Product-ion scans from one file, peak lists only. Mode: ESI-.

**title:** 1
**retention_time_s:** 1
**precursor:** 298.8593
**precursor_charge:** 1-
1) 50.9985:782
2) 52.6304:780
3) 55.8374:831
4) 58.5056:921
5) 74.5517:999
6) 74.8132:816
7) 181.0326:882
//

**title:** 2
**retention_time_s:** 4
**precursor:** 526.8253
1) 294.8503:184
2) 312.8600:999
3) 330.8705:500
//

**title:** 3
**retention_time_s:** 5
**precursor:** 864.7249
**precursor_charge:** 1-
1) 96.9696:520
2) 194.9462:627
3) 209.2064:533
4) 454.7990:999
5) 472.2561:595
6) 472.8118:805
7) 528.3829:605
8) 530.1894:558
//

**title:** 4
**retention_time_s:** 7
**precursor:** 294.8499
1) 96.9698:999
2) 98.9741:884
3) 136.0756:602
4) 280.2690:543
//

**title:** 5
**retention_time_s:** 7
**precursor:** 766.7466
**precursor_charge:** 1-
1) 176.9358:236
2) 194.9465:302
3) 216.1792:170
4) 275.0199:187
5) 370.9590:217
6) 417.1133:202
7) 436.7901:999
8) 472.8125:356
//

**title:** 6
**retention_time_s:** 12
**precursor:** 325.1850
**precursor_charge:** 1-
1) 91.3170:25
2) 115.9942:11
3) 183.0125:20
4) 325.1844:999
//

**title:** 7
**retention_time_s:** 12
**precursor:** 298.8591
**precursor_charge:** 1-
1) 51.7930:838
2) 52.2002:789
3) 58.1741:827
4) 60.9831:735
5) 115.3299:890
6) 132.6731:981
7) 197.1318:999
8) 233.6400:925
//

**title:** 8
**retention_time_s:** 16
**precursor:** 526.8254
1) 294.8493:175
2) 312.8602:999
3) 330.8712:534
//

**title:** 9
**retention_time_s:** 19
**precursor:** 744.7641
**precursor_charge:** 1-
1) 189.0474:104
2) 192.1881:103
3) 194.9478:125
4) 360.0189:126
5) 414.8080:611
6) 432.8162:542
7) 450.8308:999
8) 529.1793:139
9) 578.8737:102
10) 645.2437:118
//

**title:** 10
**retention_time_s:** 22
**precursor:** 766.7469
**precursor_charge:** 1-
1) 65.8882:211
2) 67.0136:209
3) 96.9695:248
4) 277.7606:255
5) 436.7914:999
6) 454.8000:293
7) 472.8127:538
//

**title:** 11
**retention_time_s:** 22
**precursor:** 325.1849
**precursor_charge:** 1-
1) 85.8742:11
2) 117.8584:14
3) 183.0118:24
4) 325.1847:999
//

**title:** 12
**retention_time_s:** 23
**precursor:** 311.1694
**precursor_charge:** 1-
1) 102.0037:7
2) 128.8507:10
3) 183.0122:15
4) 197.8134:8
5) 216.8780:8
6) 311.1689:999
//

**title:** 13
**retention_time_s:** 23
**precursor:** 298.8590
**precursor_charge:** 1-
1) 59.9937:639
2) 200.8844:808
3) 298.8608:999
//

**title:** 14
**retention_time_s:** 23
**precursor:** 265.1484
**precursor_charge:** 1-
1) 91.3171:20
2) 96.9601:265
3) 153.4082:11
4) 265.1480:999
//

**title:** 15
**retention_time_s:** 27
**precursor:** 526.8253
1) 144.9934:40
2) 204.8168:41
3) 276.8398:51
4) 294.8498:264
5) 312.8603:999
6) 330.8710:502
//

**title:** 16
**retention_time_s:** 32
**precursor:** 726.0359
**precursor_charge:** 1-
1) 78.9586:107
2) 198.9182:120
3) 216.9285:43
4) 240.9287:109
5) 282.0383:62
6) 300.0494:48
7) 312.9490:101
8) 384.9854:51
9) 401.9975:383
10) 424.9776:155
11) 444.0083:137
12) 495.0175:47
13) 585.0495:128
14) 606.0776:64
15) 628.0589:999
//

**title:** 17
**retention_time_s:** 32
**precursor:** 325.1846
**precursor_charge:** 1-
1) 72.9106:5
2) 179.7827:6
3) 183.0121:26
4) 265.9665:6
5) 268.2147:6
6) 325.1845:999
//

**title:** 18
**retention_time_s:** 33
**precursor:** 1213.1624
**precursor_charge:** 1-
1) 158.9256:56
2) 272.9572:98
3) 282.0386:128
4) 323.0293:62
5) 362.0034:109
6) 384.9849:287
7) 402.9953:114
8) 606.0754:999
//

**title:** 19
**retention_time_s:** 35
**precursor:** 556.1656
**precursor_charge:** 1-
1) 92.9279:464
2) 94.9249:148
3) 140.0114:67
4) 150.8870:251
5) 208.8453:227
6) 210.8441:72
7) 212.8403:42
8) 214.0490:999
9) 266.8040:724
10) 270.7979:146
11) 272.7957:48
12) 324.7615:140
//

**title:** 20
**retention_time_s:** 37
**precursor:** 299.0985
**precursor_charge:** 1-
1) 94.9251:999
2) 102.9569:285
3) 104.9539:277
4) 162.9122:45
//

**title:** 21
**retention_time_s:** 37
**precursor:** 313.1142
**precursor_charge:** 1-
1) 78.9587:44
2) 92.9280:575
3) 102.9569:696
4) 145.0618:70
5) 176.9103:999
6) 186.9390:131
7) 244.8976:743
//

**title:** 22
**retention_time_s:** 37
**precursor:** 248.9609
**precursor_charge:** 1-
1) 112.9858:999
//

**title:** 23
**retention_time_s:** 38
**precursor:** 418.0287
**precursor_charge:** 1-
1) 112.9858:162
2) 128.0353:48
3) 160.0074:81
4) 181.9894:199
5) 199.0164:78
6) 214.0491:76
7) 304.0530:364
8) 316.0521:106
9) 344.0325:46
10) 350.0408:999
11) 351.0445:45
//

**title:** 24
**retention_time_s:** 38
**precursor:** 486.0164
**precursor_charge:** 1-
1) 112.9858:447
2) 181.9891:93
3) 214.0500:40
4) 266.8795:43
5) 304.0525:173
6) 316.0525:50
7) 334.8658:95
8) 350.0408:999
9) 372.0232:47
10) 418.0270:112
//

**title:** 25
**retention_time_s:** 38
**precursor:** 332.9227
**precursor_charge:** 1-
1) 112.9858:999
2) 180.9736:43
//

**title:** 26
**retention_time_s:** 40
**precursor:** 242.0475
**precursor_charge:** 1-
1) 89.0243:69
2) 100.9678:190
3) 168.0280:72
4) 174.0595:999
5) 242.0470:97
//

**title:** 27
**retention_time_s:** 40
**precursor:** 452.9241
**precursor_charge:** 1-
1) 68.9952:96
2) 87.0694:42
3) 112.9857:999
4) 204.2319:54
//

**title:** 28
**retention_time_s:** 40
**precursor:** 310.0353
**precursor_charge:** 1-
1) 68.9952:254
2) 89.0241:74
3) 91.0447:53
4) 96.0855:52
5) 96.9696:56
6) 112.9858:999
7) 131.9349:63
8) 168.0275:220
9) 174.0598:464
10) 196.0410:575
11) 216.0478:994
12) 221.9831:66
13) 225.9853:75
14) 242.0472:92
15) 242.1768:123
16) 263.7653:57
17) 264.1582:218
//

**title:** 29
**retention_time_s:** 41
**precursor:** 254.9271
1) 78.9588:324
2) 102.9570:115
3) 112.9858:123
4) 186.9392:999
//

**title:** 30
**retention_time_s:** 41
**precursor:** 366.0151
1) 113.0244:999
2) 115.0211:266
3) 144.0352:250
4) 186.0459:418
5) 204.0569:269
6) 216.8542:251
7) 277.0731:257
8) 281.9616:244
9) 302.8450:204
//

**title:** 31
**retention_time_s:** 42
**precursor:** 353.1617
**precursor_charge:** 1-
1) 52.9054:61
2) 68.0820:62
3) 78.9587:62
4) 96.9696:396
5) 112.9856:125
6) 174.0598:73
7) 198.9187:97
8) 216.9293:98
9) 217.0873:163
10) 219.2482:71
11) 346.2361:77
12) 353.1609:999
//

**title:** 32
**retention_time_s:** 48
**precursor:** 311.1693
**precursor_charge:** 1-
1) 92.9809:21
2) 237.1816:19
3) 311.1688:999
//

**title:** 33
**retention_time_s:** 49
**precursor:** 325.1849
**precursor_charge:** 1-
1) 87.8650:22
2) 134.1213:20
3) 136.9973:19
4) 200.2072:23
5) 325.1846:999
//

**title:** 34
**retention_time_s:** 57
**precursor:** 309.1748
1) 57.9319:12
2) 57.9481:10
3) 96.9601:102
4) 309.1745:999
//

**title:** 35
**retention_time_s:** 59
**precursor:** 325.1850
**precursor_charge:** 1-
1) 60.9109:11
2) 104.1129:12
3) 166.8648:11
4) 183.0126:20
5) 256.1378:14
6) 325.1844:999
//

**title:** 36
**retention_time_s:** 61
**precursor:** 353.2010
1) 78.9588:18
2) 96.9601:106
3) 96.9694:85
4) 198.9184:76
5) 216.9282:54
6) 229.9541:8
7) 316.8419:14
8) 353.2008:999
//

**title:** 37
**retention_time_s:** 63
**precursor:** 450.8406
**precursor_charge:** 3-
1) 96.9696:184
2) 114.4990:50
3) 185.2757:48
4) 195.3151:45
5) 198.9179:565
6) 216.9288:999
7) 233.2634:50
8) 297.1957:48
9) 316.8403:566
10) 334.8505:775
11) 352.8597:330
12) 353.2022:315
13) 396.7971:176
14) 411.9901:61
15) 414.8083:94
16) 489.4737:47
17) 832.8251:58
18) 930.4921:50
//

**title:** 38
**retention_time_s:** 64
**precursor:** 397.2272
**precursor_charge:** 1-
1) 59.8912:7
2) 86.9591:8
3) 96.9602:87
4) 102.9298:8
5) 139.8477:8
6) 397.2264:999
//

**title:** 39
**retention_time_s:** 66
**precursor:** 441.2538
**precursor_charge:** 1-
1) 96.9601:88
2) 105.0267:8
3) 223.1399:8
4) 286.7294:9
5) 441.2532:999
//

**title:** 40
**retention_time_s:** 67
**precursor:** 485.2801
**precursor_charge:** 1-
1) 62.0872:11
2) 96.9601:70
3) 120.0080:14
4) 133.8449:13
5) 142.0314:11
6) 142.0536:12
7) 277.7046:12
8) 289.2471:12
9) 451.2432:14
10) 485.2798:999
//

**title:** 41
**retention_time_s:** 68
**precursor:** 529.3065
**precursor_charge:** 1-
1) 69.9767:23
2) 193.0255:23
3) 340.7894:26
4) 375.1046:25
5) 529.3063:999
//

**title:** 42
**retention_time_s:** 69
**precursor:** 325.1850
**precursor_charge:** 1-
1) 87.8630:11
2) 183.0124:14
3) 230.1259:10
4) 242.9599:10
5) 256.7707:12
6) 325.1844:999
//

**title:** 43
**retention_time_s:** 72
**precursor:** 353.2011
1) 78.9585:58
2) 96.9602:64
3) 96.9696:281
4) 118.0224:33
5) 154.2037:33
6) 198.9178:203
7) 216.9286:180
8) 287.8063:34
9) 316.8397:60
10) 353.2013:999
//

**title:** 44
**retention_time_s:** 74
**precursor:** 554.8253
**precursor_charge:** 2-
1) 91.3165:218
2) 163.0260:93
3) 175.7453:100
4) 198.9180:200
5) 216.9284:582
6) 223.8935:87
7) 300.8668:349
8) 308.5901:104
9) 318.8759:358
10) 323.8508:92
11) 336.8891:120
12) 402.8144:627
13) 420.8247:999
14) 438.8357:386
15) 456.8435:170
16) 469.0226:135
17) 956.7187:104
//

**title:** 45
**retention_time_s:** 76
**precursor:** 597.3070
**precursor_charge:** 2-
1) 91.3167:133
2) 96.7025:34
3) 152.9957:539
4) 184.8873:40
5) 201.7542:38
6) 205.3600:35
7) 225.1216:40
8) 233.0623:45
9) 241.0113:165
10) 281.2495:417
11) 315.0490:221
12) 355.2094:34
13) 367.0909:41
14) 370.1793:51
15) 553.3367:42
16) 597.3063:999
17) 627.9317:51
18) 836.5849:41
//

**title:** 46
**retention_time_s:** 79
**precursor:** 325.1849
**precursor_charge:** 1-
1) 61.3751:10
2) 85.3072:10
3) 145.2231:10
4) 173.3315:11
5) 183.0118:14
6) 272.0251:12
7) 325.1847:999
//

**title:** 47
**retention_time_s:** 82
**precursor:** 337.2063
1) 78.9588:127
2) 96.9605:87
3) 96.9698:303
4) 180.9076:17
5) 198.9185:194
6) 216.9292:176
7) 267.7867:12
8) 282.8553:21
9) 287.2806:14
10) 300.8667:183
11) 337.2060:999
//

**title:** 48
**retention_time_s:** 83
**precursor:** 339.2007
1) 64.9153:19
2) 71.9534:19
3) 88.0049:19
4) 189.9341:20
5) 264.0590:20
6) 339.2003:999
//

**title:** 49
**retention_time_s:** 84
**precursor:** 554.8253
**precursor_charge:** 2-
1) 78.3755:85
2) 79.8331:83
3) 83.0776:92
4) 92.7884:101
5) 96.9698:125
6) 177.5322:98
7) 198.9174:164
8) 216.9291:496
9) 230.9131:123
10) 300.8639:136
11) 318.8768:798
12) 336.8847:134
13) 340.8579:148
14) 402.8130:786
15) 420.8243:999
16) 438.8347:536
17) 648.4263:124
//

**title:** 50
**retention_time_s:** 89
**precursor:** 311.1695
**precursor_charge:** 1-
1) 63.9766:8
2) 130.0451:11
3) 141.1444:9
4) 183.0114:23
5) 311.1690:999
//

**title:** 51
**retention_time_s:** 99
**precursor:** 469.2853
1) 95.8760:13
2) 96.9601:53
3) 195.9350:12
4) 333.3495:15
5) 378.9174:13
6) 469.2841:999
//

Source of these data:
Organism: Homo sapiens
MS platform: Thermo Q Exactive Orbitrap
Method: negative polarity, reversed-phase C18
Extract: butanol-methanol (1:1)
Material: LNCaP AI cells
Strain: LNCaP AI
Sample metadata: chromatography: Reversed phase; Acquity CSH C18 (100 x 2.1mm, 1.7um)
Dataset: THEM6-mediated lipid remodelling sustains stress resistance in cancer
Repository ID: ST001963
